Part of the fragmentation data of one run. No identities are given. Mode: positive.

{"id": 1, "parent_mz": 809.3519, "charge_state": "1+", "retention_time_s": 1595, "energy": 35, "moz": [776.225,777.257,614.217,615.212,646.185,613.254,647.264,685.209,653.195,645.306], "intensity": [100,76,32,17,14,9,8,5,5,4]}

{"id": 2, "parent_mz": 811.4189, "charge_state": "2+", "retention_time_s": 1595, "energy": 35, "moz": [736.620,680.076,737.587,1164.553,788.143,666.016,722.398,1165.568,680.993,723.182], "intensity": [100,44,17,15,12,11,10,10,9,8]}

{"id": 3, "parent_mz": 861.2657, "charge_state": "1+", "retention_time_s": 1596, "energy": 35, "moz": [699.116,667.127,829.146,698.233,738.111,828.316,666.255,576.052,534.086,546.195], "intensity": [100,46,38,18,14,9,5,5,4,4]}

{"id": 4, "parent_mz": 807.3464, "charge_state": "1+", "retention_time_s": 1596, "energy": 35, "moz": [775.168,613.174,645.160,684.292,652.169], "intensity": [100,31,14,5,4]}

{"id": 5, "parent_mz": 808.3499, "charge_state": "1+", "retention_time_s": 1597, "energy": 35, "moz": [775.263,776.273,613.267,645.141,614.262,646.281,684.124,652.243,612.640,685.223], "intensity": [100,52,29,15,15,5,5,4,3,2]}

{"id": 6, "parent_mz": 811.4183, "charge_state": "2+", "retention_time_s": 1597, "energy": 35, "moz": [736.582,680.099,1164.574,737.419,666.094,722.682,788.570,787.873,1165.592,681.029], "intensity": [100,50,17,15,14,12,12,11,10,10]}

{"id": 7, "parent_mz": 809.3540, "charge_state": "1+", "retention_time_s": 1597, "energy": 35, "moz": [776.231,614.251,777.257,646.184,613.244,615.234,685.221,653.229,645.303,647.191], "intensity": [100,25,24,13,7,6,4,4,3,3]}

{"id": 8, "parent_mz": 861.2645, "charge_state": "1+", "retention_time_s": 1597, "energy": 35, "moz": [699.207,667.137,829.157,698.064,738.184,828.195,576.156,666.234,706.135,534.232], "intensity": [100,43,37,15,14,10,6,5,5,4]}

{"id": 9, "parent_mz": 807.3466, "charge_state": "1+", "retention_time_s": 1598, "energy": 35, "moz": [775.212,613.272,645.172,652.268,684.314], "intensity": [100,31,13,4,4]}

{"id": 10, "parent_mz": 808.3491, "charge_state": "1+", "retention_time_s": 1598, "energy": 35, "moz": [775.233,776.259,613.234,645.177,614.250,684.147,646.280,652.236], "intensity": [100,36,29,16,10,6,4,4]}

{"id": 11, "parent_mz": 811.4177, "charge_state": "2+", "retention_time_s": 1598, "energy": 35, "moz": [736.591,680.110,788.135,737.479,1164.549,722.914,681.027,1165.597,793.189,666.646], "intensity": [100,49,20,19,18,15,13,9,9,8]}

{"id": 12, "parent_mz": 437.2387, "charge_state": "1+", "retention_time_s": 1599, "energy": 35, "moz": [419.194,405.037,195.056,410.051,351.057,423.155,392.722,363.100,393.386,293.235], "intensity": [100,45,29,28,24,23,22,21,20,13]}

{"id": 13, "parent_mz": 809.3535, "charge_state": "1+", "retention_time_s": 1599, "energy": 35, "moz": [776.193,777.242,614.197,646.239,615.258,685.237,613.158,653.219,647.359,645.258], "intensity": [100,28,23,12,7,5,5,3,3,3]}

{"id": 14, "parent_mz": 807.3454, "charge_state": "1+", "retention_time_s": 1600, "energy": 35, "moz": [775.199,613.308,645.208,684.104,652.358], "intensity": [100,32,16,6,6]}

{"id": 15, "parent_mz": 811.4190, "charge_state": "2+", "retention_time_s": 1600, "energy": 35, "moz": [736.627,680.088,788.114,1164.512,737.566,722.728,666.097,1165.559,680.955,1065.565], "intensity": [100,44,18,16,14,14,13,10,9,7]}

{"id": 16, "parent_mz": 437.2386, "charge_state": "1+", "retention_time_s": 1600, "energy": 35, "moz": [351.004,419.200,393.279,346.728,377.834,381.292,421.029,405.222,195.163,371.287], "intensity": [100,92,89,60,60,51,46,45,42,40]}

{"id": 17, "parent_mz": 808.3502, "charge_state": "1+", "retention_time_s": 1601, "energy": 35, "moz": [776.247,775.265,613.299,614.258,645.140,646.251,685.136,652.159,684.163,653.226], "intensity": [100,96,40,24,18,14,6,5,5,5]}

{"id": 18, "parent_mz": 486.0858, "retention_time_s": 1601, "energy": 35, "moz": [219.032,356.831,348.104,410.961,179.100,202.095,380.116,308.076,161.995,251.070], "intensity": [100,62,23,11,10,10,10,7,5,4]}

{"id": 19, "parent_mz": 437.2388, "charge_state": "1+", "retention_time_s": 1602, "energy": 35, "moz": [419.254,351.150,420.292,377.180,334.776,395.120,418.317,233.051,409.444,391.178], "intensity": [100,55,48,34,29,27,24,23,22,20]}

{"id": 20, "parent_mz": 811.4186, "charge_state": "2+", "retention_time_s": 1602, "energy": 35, "moz": [736.302,736.909,680.080,1164.594,737.545,722.625,681.031,788.583,787.852,1165.573], "intensity": [100,87,84,33,28,21,19,16,16,15]}

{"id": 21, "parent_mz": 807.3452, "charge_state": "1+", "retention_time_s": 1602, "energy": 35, "moz": [775.244,613.195,645.168,652.224,595.200,684.462,627.271,522.209], "intensity": [100,34,14,4,4,4,3,2]}

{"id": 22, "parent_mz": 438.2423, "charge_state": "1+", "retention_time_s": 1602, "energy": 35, "moz": [420.297,422.358,392.095,357.140,421.186,406.479,373.922,279.154,429.358,365.420], "intensity": [100,91,81,68,67,46,42,39,38,36]}

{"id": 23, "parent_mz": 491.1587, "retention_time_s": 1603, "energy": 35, "moz": [447.149,405.059,387.211,473.094], "intensity": [100,24,3,3]}

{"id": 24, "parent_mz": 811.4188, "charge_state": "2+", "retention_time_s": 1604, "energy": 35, "moz": [736.568,680.085,737.510,1164.572,788.596,681.032,1165.580,722.654,787.887,1065.507], "intensity": [100,44,21,18,12,11,10,9,9,8]}

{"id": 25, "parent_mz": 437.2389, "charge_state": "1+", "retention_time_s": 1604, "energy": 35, "moz": [419.283,363.204,393.082,351.140,421.147,391.034,380.691,418.429,401.976,405.420], "intensity": [100,66,54,46,39,39,38,35,34,30]}

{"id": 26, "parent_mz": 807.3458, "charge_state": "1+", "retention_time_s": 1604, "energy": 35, "moz": [775.182,613.148,645.163,684.239,652.352,627.199,595.286,763.105], "intensity": [100,31,13,5,5,4,3,2]}

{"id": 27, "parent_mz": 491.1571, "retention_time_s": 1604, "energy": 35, "moz": [447.100,405.086,387.183,473.181], "intensity": [100,22,4,3]}

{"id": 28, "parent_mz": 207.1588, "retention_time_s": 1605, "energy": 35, "moz": [151.117,133.087,145.135,191.000,89.058,192.926,192.068,189.033], "intensity": [100,53,32,27,26,5,3,2]}

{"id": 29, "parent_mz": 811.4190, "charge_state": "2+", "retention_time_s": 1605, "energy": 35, "moz": [737.026,736.285,680.068,722.631,1164.502,1165.499,787.903,666.071,788.555,681.024], "intensity": [100,94,85,24,22,19,19,18,18,17]}

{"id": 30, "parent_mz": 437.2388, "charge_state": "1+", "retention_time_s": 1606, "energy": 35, "moz": [390.944,351.037,419.340,418.265,394.282,409.249,320.915,420.207,393.239,380.919], "intensity": [100,89,71,42,37,32,30,28,27,24]}

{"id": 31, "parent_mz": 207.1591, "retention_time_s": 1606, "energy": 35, "moz": [151.097,133.072,145.118,190.940,192.965], "intensity": [100,52,31,20,4]}

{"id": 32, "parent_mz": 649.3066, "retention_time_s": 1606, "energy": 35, "moz": [631.089,401.325,616.165,604.542,618.915,559.376,630.451,605.488,479.433,487.341], "intensity": [100,43,29,28,25,24,23,23,20,19]}

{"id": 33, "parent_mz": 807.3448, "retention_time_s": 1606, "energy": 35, "moz": [775.264,613.159,645.298,684.135,763.139,652.288,627.198,490.075,595.168,644.660], "intensity": [100,30,15,7,5,5,3,3,3,2]}

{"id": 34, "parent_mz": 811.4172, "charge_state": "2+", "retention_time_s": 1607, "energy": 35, "moz": [736.378,680.061,737.029,788.093,1164.531,666.592,681.122,1165.563,1065.438,722.411], "intensity": [100,78,74,30,28,16,16,15,14,13]}

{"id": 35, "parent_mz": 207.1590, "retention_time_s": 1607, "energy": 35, "moz": [151.055,133.103,145.140,191.034,193.015,192.034], "intensity": [100,51,29,24,4,3]}

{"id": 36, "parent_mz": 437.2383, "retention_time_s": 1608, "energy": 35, "moz": [419.277,393.036,351.005,381.219,422.650,409.328,405.152,382.130,229.215,245.067], "intensity": [100,33,32,30,23,22,22,21,18,18]}

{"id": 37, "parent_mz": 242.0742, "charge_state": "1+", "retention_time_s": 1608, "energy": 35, "moz": [224.157,204.239,201.152,206.094,181.185,167.950,185.126,137.899,210.130,176.019], "intensity": [100,43,43,41,29,24,19,15,15,14]}

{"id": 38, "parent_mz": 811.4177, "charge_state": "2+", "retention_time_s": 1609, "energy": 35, "moz": [736.586,680.090,737.614,1164.589,788.109,1165.590,723.086,793.175,665.849,681.048], "intensity": [100,47,19,15,14,11,9,8,8,8]}

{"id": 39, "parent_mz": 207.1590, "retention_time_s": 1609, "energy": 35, "moz": [151.109,133.092,145.055,191.040,89.100,192.951,192.063,119.120], "intensity": [100,56,34,27,25,5,3,2]}

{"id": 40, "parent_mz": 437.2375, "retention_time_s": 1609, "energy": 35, "moz": [419.144,393.124,356.146,352.740,405.167,374.828,422.508,394.134,409.329,423.500], "intensity": [100,59,48,37,37,33,33,33,33,32]}

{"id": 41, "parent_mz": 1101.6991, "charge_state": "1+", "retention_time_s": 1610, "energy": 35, "moz": [665.251,666.365,1084.685,485.322,647.446,1044.541,486.261,648.305,1083.573,607.247], "intensity": [100,97,39,32,23,21,20,19,14,13]}

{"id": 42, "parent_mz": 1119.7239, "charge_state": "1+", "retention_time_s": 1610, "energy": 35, "moz": [1086.380,1087.410,1037.930,1083.610,682.894,943.386,762.455,899.123,853.057,564.508], "intensity": [100,60,27,23,23,23,22,22,20,20]}

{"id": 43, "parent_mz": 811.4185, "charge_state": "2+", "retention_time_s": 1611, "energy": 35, "moz": [736.626,680.080,737.501,1164.551,788.115,722.611,680.990,1165.575,793.652,666.542], "intensity": [100,52,19,16,15,12,12,11,9,8]}

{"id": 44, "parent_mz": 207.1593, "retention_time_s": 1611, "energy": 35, "moz": [151.063,133.075,190.986,145.090,193.061,191.943], "intensity": [100,56,41,34,5,5]}

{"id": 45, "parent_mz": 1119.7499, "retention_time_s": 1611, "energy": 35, "moz": [1100.331,957.319,1102.251,1101.613,636.148,795.131,730.387,1009.000,803.259,555.122], "intensity": [100,19,18,18,18,18,15,14,14,14]}

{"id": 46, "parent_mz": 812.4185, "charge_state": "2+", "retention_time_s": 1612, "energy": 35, "moz": [737.505,736.779,680.375,680.983,788.905,1166.567,681.644,666.752,1165.549,723.641], "intensity": [100,36,26,26,17,13,12,11,10,10]}

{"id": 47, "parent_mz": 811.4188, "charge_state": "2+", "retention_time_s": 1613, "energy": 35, "moz": [736.622,680.091,737.573,788.164,1164.569,681.028,722.549,665.870,1165.536,1065.436], "intensity": [100,45,18,15,12,11,9,9,8,8]}

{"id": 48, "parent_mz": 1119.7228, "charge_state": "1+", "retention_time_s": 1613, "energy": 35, "moz": [971.696,1102.297,1100.682,548.199,1079.272,559.437,1071.395,675.076,1091.329,782.831], "intensity": [100,79,76,61,53,40,34,34,32,31]}

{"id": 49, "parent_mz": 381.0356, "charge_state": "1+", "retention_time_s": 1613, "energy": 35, "moz": [312.986,311.990], "intensity": [100,33]}

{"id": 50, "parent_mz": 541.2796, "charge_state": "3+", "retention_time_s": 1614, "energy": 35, "moz": [736.623,491.384,509.749,525.779,680.096,497.975], "intensity": [100,12,8,7,5,3]}

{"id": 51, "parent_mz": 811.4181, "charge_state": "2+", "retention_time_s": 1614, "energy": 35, "moz": [737.054,736.371,680.533,679.926,1164.503,666.116,722.665,788.571,787.867,1165.595], "intensity": [100,100,44,41,26,23,18,18,15,15]}

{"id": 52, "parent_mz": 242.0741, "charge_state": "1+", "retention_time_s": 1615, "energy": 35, "moz": [213.870,224.218,168.799,168.012,105.026,206.252,205.230,173.205,110.113,179.840], "intensity": [100,58,39,31,30,28,24,24,23,20]}

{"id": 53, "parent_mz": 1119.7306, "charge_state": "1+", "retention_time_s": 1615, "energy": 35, "moz": [1070.406,1080.744,1054.825,837.660,925.215,1087.672,475.222,894.978,1044.127,872.766], "intensity": [100,73,64,58,50,47,44,42,37,35]}

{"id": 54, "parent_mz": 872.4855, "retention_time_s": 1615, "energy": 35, "moz": [801.898,576.920,520.138,830.349,568.342,682.596,520.874,731.491,506.162,802.870], "intensity": [100,53,22,11,9,8,7,7,6,6]}

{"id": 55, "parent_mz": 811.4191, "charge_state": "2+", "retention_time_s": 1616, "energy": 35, "moz": [736.582,680.623,679.851,737.534,788.122,1164.533,666.074,1165.563,723.121,801.718], "intensity": [100,28,28,19,17,14,12,8,8,7]}

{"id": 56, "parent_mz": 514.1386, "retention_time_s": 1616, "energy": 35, "moz": [375.184,295.063,496.202,423.910,389.264,470.352,482.213,498.429,495.512,469.651], "intensity": [100,81,69,58,47,35,32,30,23,21]}

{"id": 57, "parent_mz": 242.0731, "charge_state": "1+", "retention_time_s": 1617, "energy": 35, "moz": [224.222,204.026,201.118,214.205,223.197,207.219,195.963,213.152,230.226,200.221], "intensity": [100,50,40,30,28,27,18,17,17,17]}

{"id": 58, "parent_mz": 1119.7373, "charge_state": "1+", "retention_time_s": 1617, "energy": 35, "moz": [1104.157,939.173,988.915,951.367,836.691,966.208,956.442,879.415,398.900,838.066], "intensity": [100,71,63,61,53,52,51,46,42,41]}

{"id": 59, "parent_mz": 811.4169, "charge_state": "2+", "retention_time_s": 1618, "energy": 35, "moz": [736.616,680.077,788.089,737.579,1164.529,722.600,1165.632,681.035,801.696,1065.442], "intensity": [100,44,16,15,15,13,10,8,8,7]}

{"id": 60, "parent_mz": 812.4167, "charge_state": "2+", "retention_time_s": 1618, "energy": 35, "moz": [737.503,681.044,736.706,680.308,789.152,1166.566,1165.543,802.677,666.921,723.626], "intensity": [100,38,29,25,20,15,11,10,9,8]}

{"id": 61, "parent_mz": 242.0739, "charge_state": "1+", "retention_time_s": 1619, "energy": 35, "moz": [206.063,204.098,182.023,224.274,199.234,167.046,201.030,197.939,178.186,225.075], "intensity": [100,72,59,53,49,47,47,46,44,38]}

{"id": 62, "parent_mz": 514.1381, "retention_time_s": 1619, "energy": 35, "moz": [495.548,375.219,423.826,295.026,496.396,389.226,469.506,482.273,424.697,470.263], "intensity": [100,97,70,69,68,48,47,37,35,32]}

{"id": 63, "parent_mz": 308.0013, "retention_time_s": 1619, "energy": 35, "moz": [279.964,244.024,265.943,201.980,245.055,175.055,209.111,208.115,180.091,238.095], "intensity": [100,85,42,28,13,8,8,8,4,3]}

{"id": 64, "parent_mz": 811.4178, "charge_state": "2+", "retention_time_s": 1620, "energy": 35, "moz": [736.599,680.095,788.160,737.560,1164.576,722.639,666.110,1165.551,1065.524,681.116], "intensity": [100,49,18,16,15,10,10,8,8,7]}

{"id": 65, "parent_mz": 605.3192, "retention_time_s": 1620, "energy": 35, "moz": [559.008,587.165,561.133,393.245,590.194,549.743,546.844,548.933,394.219,357.298], "intensity": [100,89,50,30,22,17,17,17,12,11]}

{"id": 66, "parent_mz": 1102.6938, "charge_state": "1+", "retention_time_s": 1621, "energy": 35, "moz": [665.280,666.266,1084.592,647.235,1044.450,648.330,486.274,485.395,892.674,1083.584], "intensity": [100,83,36,26,23,21,17,17,17,12]}

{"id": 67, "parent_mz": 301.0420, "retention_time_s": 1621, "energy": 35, "moz": [210.766,137.139,283.228,273.099,243.114,147.034,236.794,255.033,227.056,285.072], "intensity": [100,87,76,46,45,33,29,29,29,28]}

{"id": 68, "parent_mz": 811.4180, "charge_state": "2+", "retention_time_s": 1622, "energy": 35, "moz": [736.607,680.076,737.506,788.152,1164.487,722.639,666.060,1165.499,681.008,793.213], "intensity": [100,45,21,19,17,13,12,9,8,8]}

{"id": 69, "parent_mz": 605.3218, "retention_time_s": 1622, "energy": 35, "moz": [559.059,549.190,586.924,561.193,393.225,519.230,591.091,599.764,475.429,582.688], "intensity": [100,51,47,46,43,23,17,13,12,12]}

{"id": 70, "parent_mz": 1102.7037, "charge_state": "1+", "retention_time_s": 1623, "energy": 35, "moz": [665.232,666.400,1084.659,647.321,1044.507,648.400,486.339,485.402,607.200,1083.607], "intensity": [100,81,32,30,30,22,22,21,15,13]}

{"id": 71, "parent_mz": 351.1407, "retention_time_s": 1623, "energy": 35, "moz": [333.291,335.030,336.033,322.972,332.380,342.045,336.977,221.042,204.942,315.136], "intensity": [100,83,65,63,60,60,35,18,18,18]}

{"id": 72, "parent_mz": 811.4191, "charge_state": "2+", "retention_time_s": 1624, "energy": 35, "moz": [736.610,680.487,679.836,788.115,737.490,1164.514,722.651,666.074,1165.512,1065.497], "intensity": [100,28,26,18,17,14,14,13,9,7]}

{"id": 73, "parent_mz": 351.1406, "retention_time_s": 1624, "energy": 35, "moz": [332.326,335.053,333.247,335.924,322.833,307.217,304.805,177.126,323.869,309.964], "intensity": [100,58,53,38,32,31,26,25,20,19]}

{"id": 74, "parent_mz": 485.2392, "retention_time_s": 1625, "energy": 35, "moz": [467.353,449.212,237.166,219.145,466.704,327.190,468.959,431.290,399.163,441.190], "intensity": [100,50,49,49,30,23,22,17,17,16]}

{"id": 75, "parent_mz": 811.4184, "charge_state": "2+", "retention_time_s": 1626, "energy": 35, "moz": [736.602,680.061,737.510,788.084,666.131,1164.548,1165.554,681.160,793.081,1065.528], "intensity": [100,49,19,16,14,14,10,9,8,8]}

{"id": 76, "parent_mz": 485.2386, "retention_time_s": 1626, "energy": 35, "moz": [467.073,219.139,449.166,237.120,469.108,431.270,470.163,395.144,399.086,441.166], "intensity": [100,38,35,34,21,17,15,12,12,11]}

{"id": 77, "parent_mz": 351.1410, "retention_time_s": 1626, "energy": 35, "moz": [333.194,334.930,336.356,296.285,306.896,327.732,323.051,332.168,177.003,305.170], "intensity": [100,63,44,34,33,25,25,20,19,18]}

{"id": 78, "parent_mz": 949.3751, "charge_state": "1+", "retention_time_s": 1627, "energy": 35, "moz": [917.268,755.256,787.297,899.277], "intensity": [100,6,4,3]}

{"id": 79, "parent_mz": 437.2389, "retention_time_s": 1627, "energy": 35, "moz": [419.213,391.128,418.408,333.112,362.821,357.294,249.201,408.938,420.856,293.230], "intensity": [100,68,60,35,24,21,21,20,18,18]}

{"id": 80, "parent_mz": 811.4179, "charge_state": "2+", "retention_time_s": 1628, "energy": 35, "moz": [736.602,680.115,788.135,737.586,722.667,1164.529,666.037,1165.554,680.999,793.239], "intensity": [100,46,17,16,16,15,13,11,10,7]}

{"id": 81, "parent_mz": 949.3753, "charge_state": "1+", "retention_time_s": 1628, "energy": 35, "moz": [917.266,755.292,787.236], "intensity": [100,8,3]}

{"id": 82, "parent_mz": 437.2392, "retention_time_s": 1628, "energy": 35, "moz": [419.145,391.011,393.095,422.402,418.509,420.296,413.892,371.383,376.293,354.898], "intensity": [100,85,58,45,44,40,37,36,35,31]}

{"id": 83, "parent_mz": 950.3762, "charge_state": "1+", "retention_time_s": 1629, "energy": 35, "moz": [918.286,917.280,755.252,756.274,900.289,787.136], "intensity": [100,70,5,5,3,3]}

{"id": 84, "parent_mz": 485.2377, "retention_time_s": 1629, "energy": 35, "moz": [467.078,219.229,237.144,469.011,449.104,441.232,201.160,398.946,444.057,395.039], "intensity": [100,47,46,43,28,28,22,18,16,13]}

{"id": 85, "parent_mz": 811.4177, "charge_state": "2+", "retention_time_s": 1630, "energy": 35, "moz": [736.590,680.087,737.560,1164.533,788.630,666.088,787.796,1165.493,681.082,722.394], "intensity": [100,44,14,13,11,11,10,8,7,7]}

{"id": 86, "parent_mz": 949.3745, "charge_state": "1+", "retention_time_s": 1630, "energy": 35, "moz": [917.276,755.267,787.212,899.240], "intensity": [100,7,3,3]}

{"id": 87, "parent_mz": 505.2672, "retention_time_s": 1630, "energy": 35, "moz": [472.997,488.921,487.108,461.169,320.958,282.984,419.086,445.087,489.959,474.992], "intensity": [100,64,52,9,5,5,4,3,2,2]}

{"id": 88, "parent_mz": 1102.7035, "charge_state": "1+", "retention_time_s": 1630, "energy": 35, "moz": [665.294,666.351,1084.714,485.336,647.383,1044.583,486.218,1083.636,648.377,1043.505], "intensity": [100,57,29,23,19,18,18,17,14,10]}

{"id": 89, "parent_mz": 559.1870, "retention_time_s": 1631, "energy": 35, "moz": [471.828,353.082,473.181,546.713,503.383,515.061,498.964,547.385,509.425,465.791], "intensity": [100,36,33,17,13,12,9,8,8,7]}

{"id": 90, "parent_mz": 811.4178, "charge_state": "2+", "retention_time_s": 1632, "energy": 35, "moz": [736.606,680.139,1164.538,737.536,722.651,788.573,1165.560,681.058,787.856,1221.576], "intensity": [100,47,16,15,13,12,10,9,9,7]}

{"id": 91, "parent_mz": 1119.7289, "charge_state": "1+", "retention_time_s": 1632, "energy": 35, "moz": [1083.601,1101.355,957.568,809.399,964.347,838.091,972.573,542.871,1075.248,988.126], "intensity": [100,73,70,68,49,47,36,34,33,29]}

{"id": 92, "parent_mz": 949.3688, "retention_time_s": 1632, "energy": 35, "moz": [917.255,755.361,787.142], "intensity": [100,7,4]}

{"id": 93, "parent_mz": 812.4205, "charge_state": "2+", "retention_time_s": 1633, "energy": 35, "moz": [737.490,681.126,736.652,680.336,789.048,1166.562,666.751,1165.587,723.501,794.542], "intensity": [100,34,26,24,23,14,10,9,9,8]}

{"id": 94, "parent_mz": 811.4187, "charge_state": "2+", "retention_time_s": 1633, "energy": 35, "moz": [736.612,680.096,1164.568,666.081,722.638,737.535,788.546,1165.548,787.905,680.997], "intensity": [100,48,16,14,14,13,11,10,10,9]}

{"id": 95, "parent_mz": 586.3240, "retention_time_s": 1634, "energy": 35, "moz": [450.252,270.209,448.216,388.189], "intensity": [100,4,4,2]}

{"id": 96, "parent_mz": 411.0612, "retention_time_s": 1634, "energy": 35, "moz": [395.035,395.999,367.017,393.234,254.920,325.138,402.174,215.037,382.972,401.389], "intensity": [100,30,22,22,20,19,18,16,14,14]}

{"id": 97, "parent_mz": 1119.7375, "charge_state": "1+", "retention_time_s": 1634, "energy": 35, "moz": [926.785,925.183,830.611,912.963,1019.564,837.238,908.049,468.552,632.074,649.032], "intensity": [100,59,39,34,33,33,23,23,17,14]}

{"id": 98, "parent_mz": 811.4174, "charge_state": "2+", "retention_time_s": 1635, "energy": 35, "moz": [736.586,680.148,788.102,1164.568,737.591,722.658,1165.587,666.612,793.246,681.079], "intensity": [100,44,16,15,15,11,10,9,9,9]}

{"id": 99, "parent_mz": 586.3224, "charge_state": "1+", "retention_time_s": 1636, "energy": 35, "moz": [450.238,448.299,270.243,388.235], "intensity": [100,5,4,2]}

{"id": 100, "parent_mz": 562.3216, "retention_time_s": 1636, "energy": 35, "moz": [270.243,500.275,432.181,418.291,370.245,533.691,400.280,544.433,548.879,460.280], "intensity": [100,55,39,19,14,9,7,7,5,5]}

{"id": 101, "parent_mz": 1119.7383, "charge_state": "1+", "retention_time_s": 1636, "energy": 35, "moz": [1089.566,1055.853,1011.456,1058.292,1087.531,397.354,665.994,1070.985,757.326,597.308], "intensity": [100,83,74,62,57,51,40,36,31,31]}

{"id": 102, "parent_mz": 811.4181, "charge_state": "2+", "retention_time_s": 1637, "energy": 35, "moz": [737.096,736.335,680.092,788.129,1164.610,722.672,1165.590,665.992,681.025,801.804], "intensity": [100,91,80,29,26,24,18,18,17,14]}

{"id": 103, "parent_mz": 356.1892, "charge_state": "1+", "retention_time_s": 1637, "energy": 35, "moz": [235.165], "intensity": [100]}

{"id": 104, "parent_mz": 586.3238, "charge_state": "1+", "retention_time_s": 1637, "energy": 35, "moz": [450.188,270.171,448.207], "intensity": [100,5,4]}

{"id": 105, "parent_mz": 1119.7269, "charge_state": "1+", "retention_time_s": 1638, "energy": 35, "moz": [837.378,487.140,927.099,1012.800,1015.362,1038.721,812.553,828.347,1040.142,1101.265], "intensity": [100,90,69,61,54,52,51,47,43,37]}

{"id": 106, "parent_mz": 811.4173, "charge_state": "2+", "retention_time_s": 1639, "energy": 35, "moz": [736.368,737.075,680.072,722.608,1164.522,788.542,666.135,1165.512,787.886,681.067], "intensity": [100,81,74,22,21,18,17,16,14,12]}

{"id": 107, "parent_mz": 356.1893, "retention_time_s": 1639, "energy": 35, "moz": [235.110], "intensity": [100]}

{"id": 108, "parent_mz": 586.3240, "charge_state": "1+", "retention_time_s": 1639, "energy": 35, "moz": [450.227,270.177,448.179,388.268], "intensity": [100,5,4,3]}

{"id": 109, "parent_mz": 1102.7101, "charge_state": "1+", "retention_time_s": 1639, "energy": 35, "moz": [665.243,666.258,1084.649,648.325,647.288,1044.488,486.266,485.299,892.437,607.434], "intensity": [100,87,40,23,21,18,18,15,13,9]}

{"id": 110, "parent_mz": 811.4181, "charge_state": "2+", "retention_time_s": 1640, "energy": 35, "moz": [736.603,680.077,788.123,737.561,1164.543,1165.521,666.593,681.028,793.179,722.443], "intensity": [100,48,16,15,14,11,10,9,8,8]}

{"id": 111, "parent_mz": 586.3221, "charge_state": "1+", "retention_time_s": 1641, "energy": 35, "moz": [450.192,270.169,448.227,388.267], "intensity": [100,5,4,2]}

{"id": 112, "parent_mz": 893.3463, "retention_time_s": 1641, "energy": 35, "moz": [861.217,613.209,770.112,645.300,490.338,738.127,817.299,843.261,448.226], "intensity": [100,63,12,9,5,4,3,3,3]}

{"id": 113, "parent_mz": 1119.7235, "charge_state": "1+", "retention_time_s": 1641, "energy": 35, "moz": [1063.821,994.100,1020.322,925.372,945.306,532.387,837.875,1101.431,956.304,893.226], "intensity": [100,87,56,52,50,38,37,29,29,27]}

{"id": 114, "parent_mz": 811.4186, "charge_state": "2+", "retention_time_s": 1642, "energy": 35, "moz": [736.389,737.048,680.075,788.072,1164.513,722.671,680.985,1165.555,665.777,1221.575], "intensity": [100,86,77,29,27,22,16,15,13,12]}

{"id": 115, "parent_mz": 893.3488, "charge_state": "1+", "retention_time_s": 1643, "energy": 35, "moz": [861.195,613.201,770.165,645.130,738.187,817.291,490.233,775.128,807.290,448.190], "intensity": [100,70,14,8,5,4,4,3,3,2]}

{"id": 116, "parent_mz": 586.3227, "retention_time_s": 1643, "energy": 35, "moz": [450.241,270.139,448.304], "intensity": [100,4,4]}

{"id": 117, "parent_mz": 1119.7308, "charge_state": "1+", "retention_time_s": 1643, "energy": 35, "moz": [1101.332,1083.905,1063.796,870.616,964.514,1014.906,1087.276,957.359,659.092,837.932], "intensity": [100,98,73,56,53,47,47,41,40,37]}

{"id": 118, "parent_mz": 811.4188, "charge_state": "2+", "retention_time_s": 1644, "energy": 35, "moz": [736.552,680.081,737.504,788.210,1164.539,722.635,680.976,1165.536,1065.478,665.798], "intensity": [100,48,22,18,18,11,10,10,9,8]}

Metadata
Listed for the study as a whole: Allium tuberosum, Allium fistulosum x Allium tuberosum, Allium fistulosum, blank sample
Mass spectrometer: LTQ-FT (Thermo Fisher Scientific)
This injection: tissue: leaf; cultivar: Kinumidori; organism: Allium tuberosum
Data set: Comaparaive metabolite analysis of three Allium species
Repository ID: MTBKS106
